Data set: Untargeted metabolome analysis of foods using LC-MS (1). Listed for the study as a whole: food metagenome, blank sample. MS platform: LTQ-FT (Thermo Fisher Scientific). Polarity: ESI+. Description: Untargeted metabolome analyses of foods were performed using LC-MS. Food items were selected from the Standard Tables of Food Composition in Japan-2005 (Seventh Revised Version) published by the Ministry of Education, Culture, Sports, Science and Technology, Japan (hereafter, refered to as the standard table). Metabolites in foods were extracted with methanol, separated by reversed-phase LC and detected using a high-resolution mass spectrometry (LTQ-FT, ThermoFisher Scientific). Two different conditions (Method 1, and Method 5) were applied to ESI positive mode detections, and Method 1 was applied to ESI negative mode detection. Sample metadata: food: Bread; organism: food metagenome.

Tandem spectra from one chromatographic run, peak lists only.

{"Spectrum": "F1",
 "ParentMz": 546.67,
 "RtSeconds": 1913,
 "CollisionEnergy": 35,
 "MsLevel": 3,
 "mz": [537.3959,476.2410,487.6032,379.7045,483.5882,506.3945,496.8122,439.5032,429.1844,524.3620,446.5299,535.2335,454.3026,230.2269,469.3405,367.7111,226.0913,388.4223,538.9687,281.2776,427.8610,536.0185],
 "int": [100.0,27.7,27.5,26.1,21.0,18.7,17.2,17.2,16.1,14.8,14.4,11.4,10.9,10.9,10.5,9.8,9.1,8.8,8.5,8.1,7.9,7.9]}

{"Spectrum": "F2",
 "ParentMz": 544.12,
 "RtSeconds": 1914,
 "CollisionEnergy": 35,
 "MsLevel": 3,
 "mz": [531.4662,464.7863,469.6396,522.5121,453.2310,483.5240,492.1156,365.1542,415.8231,330.8513,448.3661,520.5842,232.4033],
 "int": [100.0,92.4,84.9,83.3,82.6,72.3,39.1,38.9,38.6,21.3,21.2,14.4,13.8]}

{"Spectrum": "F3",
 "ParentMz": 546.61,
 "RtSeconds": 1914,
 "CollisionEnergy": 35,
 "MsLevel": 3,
 "mz": [470.3735,537.9555,326.5767,516.1226,493.2146,476.6361,388.2193,520.3901,478.5123,534.8374,280.9972,536.8515,375.9192,201.2563,458.4788,156.1640],
 "int": [100.0,93.7,68.8,59.1,58.2,43.3,38.5,36.4,34.2,21.6,21.0,19.1,15.6,12.8,11.0,9.2]}

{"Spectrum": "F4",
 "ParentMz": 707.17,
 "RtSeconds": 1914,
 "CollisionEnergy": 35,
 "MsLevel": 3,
 "mz": [697.8873,638.5907,695.0662,265.8740,613.9307,566.0936,564.9352,647.5175,357.9163,254.1940,229.1425,227.9129,628.1223],
 "int": [100.0,68.6,54.5,33.3,30.7,27.6,24.5,20.2,15.6,13.4,8.6,8.1,5.4]}

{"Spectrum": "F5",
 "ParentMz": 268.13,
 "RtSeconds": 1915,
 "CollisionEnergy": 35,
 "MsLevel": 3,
 "mz": [212.0535,252.1822],
 "int": [100.0,5.5]}

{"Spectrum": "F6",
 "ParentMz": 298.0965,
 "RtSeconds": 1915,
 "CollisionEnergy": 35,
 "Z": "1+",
 "mz": [135.9527,136.9434,162.9670,163.9882],
 "int": [100.0,37.6,9.1,3.5]}

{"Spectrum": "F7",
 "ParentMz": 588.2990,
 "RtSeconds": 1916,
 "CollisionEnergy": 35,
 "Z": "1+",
 "mz": [455.1929,356.2869,361.2332,571.2885,578.5836,574.2879,576.4937,579.4658,570.3292,227.9809,438.1706,343.2277,427.1511,556.7070,577.5438,580.2380,562.3126],
 "int": [100.0,31.5,20.4,10.8,9.0,7.0,6.6,6.0,5.8,5.6,5.1,5.0,4.4,4.1,4.1,3.4,3.2]}

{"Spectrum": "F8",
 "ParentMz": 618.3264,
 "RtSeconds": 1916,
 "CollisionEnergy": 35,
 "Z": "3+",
 "mz": [574.5399,683.1547,739.6608,1852.5270,606.8621,796.7247,861.7042,852.4490,860.9980,730.8470,456.3910,564.9847,674.4271,652.4288,575.7981,607.6105,568.9146,604.8375,1840.8801,853.1964,740.6119,603.6157],
 "int": [100.0,86.6,82.6,77.6,66.3,60.6,58.8,47.2,27.3,18.6,18.2,16.7,15.7,15.7,14.6,14.6,14.3,12.9,12.9,12.3,11.6,11.6]}

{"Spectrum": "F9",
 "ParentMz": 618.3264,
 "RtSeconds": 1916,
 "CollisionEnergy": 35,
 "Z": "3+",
 "mz": [861.2769,739.6884,683.2238,574.6787,796.7751,606.9523,569.0530,607.6871,862.1526,740.5249,456.5325,674.1348,684.1778,858.8669,489.2568,787.8674,601.5754,852.2625,531.6592,605.6984,1853.4283,633.3975],
 "int": [100.0,73.1,62.5,57.3,52.9,34.4,23.3,20.3,19.9,18.8,15.5,13.5,13.3,12.8,11.5,10.1,9.8,9.6,9.5,9.3,8.8,8.8]}

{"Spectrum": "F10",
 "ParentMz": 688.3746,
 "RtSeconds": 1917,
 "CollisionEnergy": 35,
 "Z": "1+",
 "mz": [674.4171,669.8456,655.6489,659.7755,633.9999,667.7581,666.7025,677.9357,665.0710,675.5690,679.1474,679.7886,651.5175,657.6025,604.7914,626.2570,629.1296,641.6144,642.5112,549.5308,646.5273,670.5102],
 "int": [100.0,66.1,41.9,23.1,22.1,19.8,18.9,18.9,17.6,17.4,13.6,13.5,13.5,13.3,12.8,12.2,11.9,11.8,11.5,11.5,11.0,10.9]}

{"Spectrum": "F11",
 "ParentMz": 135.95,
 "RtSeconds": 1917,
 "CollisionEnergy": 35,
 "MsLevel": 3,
 "mz": [134.9871,135.9182],
 "int": [100.0,75.3]}

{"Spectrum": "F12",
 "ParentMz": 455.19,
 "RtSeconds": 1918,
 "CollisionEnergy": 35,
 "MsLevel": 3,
 "mz": [356.2890,438.3441,427.3391,228.0715,437.2410,410.1881,369.2164,242.2650,327.1451,321.4338,324.4630,342.0875,341.2424,420.3717],
 "int": [100.0,46.4,34.0,26.8,21.9,10.2,9.7,6.6,4.9,3.9,3.8,3.6,3.4,3.0]}

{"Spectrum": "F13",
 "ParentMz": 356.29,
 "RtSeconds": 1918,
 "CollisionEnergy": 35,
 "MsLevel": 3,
 "mz": [338.2051,339.2683,321.3297,227.9252,322.1964,200.1327,280.0872,193.4121,210.1059],
 "int": [100.0,93.8,43.1,29.4,27.4,20.5,8.3,6.0,4.9]}

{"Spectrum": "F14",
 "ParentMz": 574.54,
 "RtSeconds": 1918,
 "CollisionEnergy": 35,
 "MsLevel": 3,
 "mz": [562.9957,537.1036,503.8134,546.0290,564.9824,245.1767,487.8845,447.3596,348.8358,529.0927,456.3120,448.3508,387.8442,536.4102,560.7346,493.0974,374.1812,244.3258,454.3265,378.0491],
 "int": [100.0,73.4,61.0,56.8,49.4,45.0,42.8,40.9,37.6,32.1,27.6,27.6,22.2,21.5,21.2,18.2,14.3,9.5,8.2,4.9]}

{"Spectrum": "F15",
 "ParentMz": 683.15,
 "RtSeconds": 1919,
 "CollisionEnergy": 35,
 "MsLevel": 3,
 "mz": [674.2699,614.4238,665.9302,665.0846,669.0753],
 "int": [100.0,9.8,6.4,6.3,4.4]}

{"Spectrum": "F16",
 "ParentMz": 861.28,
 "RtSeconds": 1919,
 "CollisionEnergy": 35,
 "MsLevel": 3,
 "mz": [852.2850,843.4225,792.5219,844.8003,847.4716,787.8120,803.3068,794.5518,818.3452,838.5010,779.5001,775.5419,738.2487,776.7017,796.5153,674.5258,804.4254,720.3564,830.3652,784.3688,748.0120,800.6994],
 "int": [100.0,83.6,52.4,31.3,28.2,25.4,17.8,17.5,17.3,15.7,15.1,15.1,14.7,14.0,13.0,11.3,11.1,10.1,8.6,8.5,8.4,7.9]}

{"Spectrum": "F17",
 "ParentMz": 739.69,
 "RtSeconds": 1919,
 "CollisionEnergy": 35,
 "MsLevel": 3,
 "mz": [730.7119,722.4453,670.9329,671.5916,681.1761,716.7905,610.7919,674.5978,567.5660,625.9448,618.4422,569.0872],
 "int": [100.0,21.7,18.6,13.0,6.8,5.9,4.1,4.1,3.8,3.3,3.2,3.1]}

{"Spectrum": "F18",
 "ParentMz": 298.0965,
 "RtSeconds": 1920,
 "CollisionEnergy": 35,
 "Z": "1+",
 "mz": [135.9409,136.9970,162.9375,144.8719],
 "int": [100.0,19.5,10.7,3.1]}

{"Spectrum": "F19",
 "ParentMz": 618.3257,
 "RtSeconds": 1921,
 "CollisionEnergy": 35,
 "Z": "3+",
 "mz": [861.2769,607.2039,796.8262,574.7850,740.1620,739.5066,682.9628,683.7219,568.9002,862.0923,852.2347,858.7090,456.5407,633.6592,604.2049,600.3093,674.2853,601.1755,573.9516,797.6034,730.7101,489.2546],
 "int": [100.0,89.5,77.1,73.1,70.7,51.9,50.0,48.1,36.9,24.1,20.6,20.4,20.2,16.9,14.5,12.9,12.7,12.5,11.7,11.7,11.7,11.2]}

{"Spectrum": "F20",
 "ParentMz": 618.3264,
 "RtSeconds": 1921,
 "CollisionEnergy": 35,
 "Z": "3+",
 "mz": [861.2429,739.7087,683.1931,574.5355,796.7761,607.1371,730.7142,456.2738,531.4774,852.2678,568.9957,787.8961,633.6766,600.7374,603.8094,489.2025,858.4128,606.3963,673.9246,608.2779,849.9608,597.9166],
 "int": [100.0,58.2,50.6,48.8,40.4,39.8,17.2,15.2,14.2,13.9,13.9,10.3,9.1,8.7,8.4,8.1,7.5,6.7,6.3,5.8,4.7,4.3]}

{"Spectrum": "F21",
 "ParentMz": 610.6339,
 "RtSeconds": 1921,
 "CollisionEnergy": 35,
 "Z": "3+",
 "mz": [497.8528,491.9832,575.8984,462.8391,599.3643,702.7993,597.8958,593.0243,563.2184,629.6227,693.7090,863.2549,601.2801,728.7155,707.2607,574.2001,725.0770,600.2422,664.8948,734.6486,855.4993,799.1999],
 "int": [100.0,39.7,23.6,12.5,10.7,8.2,7.4,6.4,6.1,5.9,5.7,5.1,5.0,4.8,4.5,3.8,3.8,3.7,3.5,3.5,3.4,3.3]}

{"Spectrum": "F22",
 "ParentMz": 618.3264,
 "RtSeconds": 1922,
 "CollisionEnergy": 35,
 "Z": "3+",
 "mz": [683.2151,861.6529,739.8110,574.5566,607.3411,861.0374,796.4941,797.1315,568.7560,684.2695,456.2942,740.7819,674.4779,600.7906,531.6279,575.5101,609.7481,376.1766,606.4643,591.2543,569.4091,852.0726],
 "int": [100.0,89.7,81.3,75.1,62.9,53.0,33.1,28.2,19.7,15.4,14.4,13.6,12.2,11.2,11.1,11.0,10.6,10.2,10.1,10.1,9.7,9.4]}

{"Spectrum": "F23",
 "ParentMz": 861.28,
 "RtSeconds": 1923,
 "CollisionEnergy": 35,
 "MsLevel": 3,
 "mz": [852.4268,843.6641,844.5938,776.0683,853.2052,834.9809,732.2386,839.1686,796.8702,539.3440,819.1243,736.1492,792.5172,730.4118,821.5605,728.4135,240.8409,705.6671,419.2985,626.6262,664.5224,330.3887],
 "int": [100.0,80.6,53.2,35.9,21.8,20.3,15.1,13.0,11.7,9.9,9.9,9.7,9.7,8.0,7.8,7.5,7.2,7.0,6.9,5.3,5.1,5.1]}

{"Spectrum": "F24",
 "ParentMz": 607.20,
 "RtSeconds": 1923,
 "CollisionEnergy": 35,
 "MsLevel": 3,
 "mz": [568.6399,597.9412,519.9975,531.6263,593.2662,525.4933,450.0894,573.4633,456.7676,567.9401,528.8668,554.5479,574.9371,563.8616,595.2059,510.3951,589.7604,359.1962,562.9556,455.1062,526.1570,592.5972],
 "int": [100.0,62.8,58.7,56.2,39.0,33.6,26.6,26.1,26.0,25.9,23.3,19.3,17.6,17.5,17.4,17.3,16.3,15.7,15.3,12.7,12.7,11.6]}

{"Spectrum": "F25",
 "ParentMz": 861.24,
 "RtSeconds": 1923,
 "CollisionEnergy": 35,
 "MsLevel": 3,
 "mz": [843.3336,852.0396,852.7070,792.7810,847.2757,844.0328,729.7672,844.6683,787.5544,740.0838,817.1053,834.6014,796.2238,603.8799,805.6053,775.5309,797.3006,437.1761,783.4355,740.7120,784.4186,788.2652],
 "int": [100.0,98.8,65.4,62.8,37.8,24.7,17.6,17.2,16.9,14.2,14.1,12.4,12.4,10.9,10.4,8.6,8.2,8.1,8.0,7.5,7.3,6.5]}

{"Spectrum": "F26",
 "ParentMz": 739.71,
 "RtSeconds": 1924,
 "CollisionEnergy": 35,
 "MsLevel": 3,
 "mz": [730.5689,731.1970,669.0125,236.3799,704.3130,721.6674,725.4413,330.5446,724.4119,635.0690,215.0441,271.7737,671.3969],
 "int": [100.0,94.3,70.6,70.4,53.5,29.8,25.9,24.3,23.8,20.1,17.5,15.7,8.0]}

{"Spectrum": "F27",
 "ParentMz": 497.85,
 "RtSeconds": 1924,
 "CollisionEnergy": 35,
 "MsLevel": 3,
 "mz": [462.7441,486.5793,310.2293,485.7009,374.5015,453.6672,420.3413,491.9267,438.8976,463.4575,459.7047,447.7217,457.1541,468.8386,442.2480,449.8142,406.9198,480.8198],
 "int": [100.0,52.9,27.7,21.7,20.7,14.7,14.6,12.1,11.2,9.0,7.0,6.6,6.3,5.5,5.4,5.1,3.7,3.0]}

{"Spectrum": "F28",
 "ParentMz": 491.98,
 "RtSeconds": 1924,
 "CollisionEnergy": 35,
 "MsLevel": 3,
 "mz": [310.3015,477.2084,480.5373,468.4071,457.1801,261.4855,419.0102,485.9694,477.8439,462.9339,486.5855,471.3205,438.8888,254.2956,345.4066,270.8609,487.6559,374.1104],
 "int": [100.0,88.8,87.5,63.4,61.1,60.2,58.3,56.8,48.8,46.6,37.9,35.5,31.2,25.4,17.5,15.0,12.8,9.4]}

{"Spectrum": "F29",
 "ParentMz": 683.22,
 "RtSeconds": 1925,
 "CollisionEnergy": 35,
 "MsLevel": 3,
 "mz": [674.1395,614.6066,665.5707,675.0552,666.2663,610.0486,616.4432,619.2850,669.0119,633.2691,569.5920,652.5487,497.5165],
 "int": [100.0,27.0,11.9,10.2,7.0,5.9,5.6,4.1,3.7,3.6,3.5,3.3,3.1]}

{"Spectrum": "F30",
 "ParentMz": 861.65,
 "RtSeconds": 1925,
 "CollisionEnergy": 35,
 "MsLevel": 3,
 "mz": [852.3177,843.7054,330.1918,792.9208,804.6222,783.3904,731.0765,847.3129,716.6351,844.5731,853.1642,847.9570,835.2961,762.3224,643.9964,806.2531,683.9069,458.2817,689.7040,694.6472,746.6456,749.3947],
 "int": [100.0,44.3,12.3,11.4,10.0,8.1,7.9,7.2,7.1,7.1,6.9,6.2,5.1,4.8,4.7,4.6,4.6,4.5,4.4,3.9,3.9,3.6]}
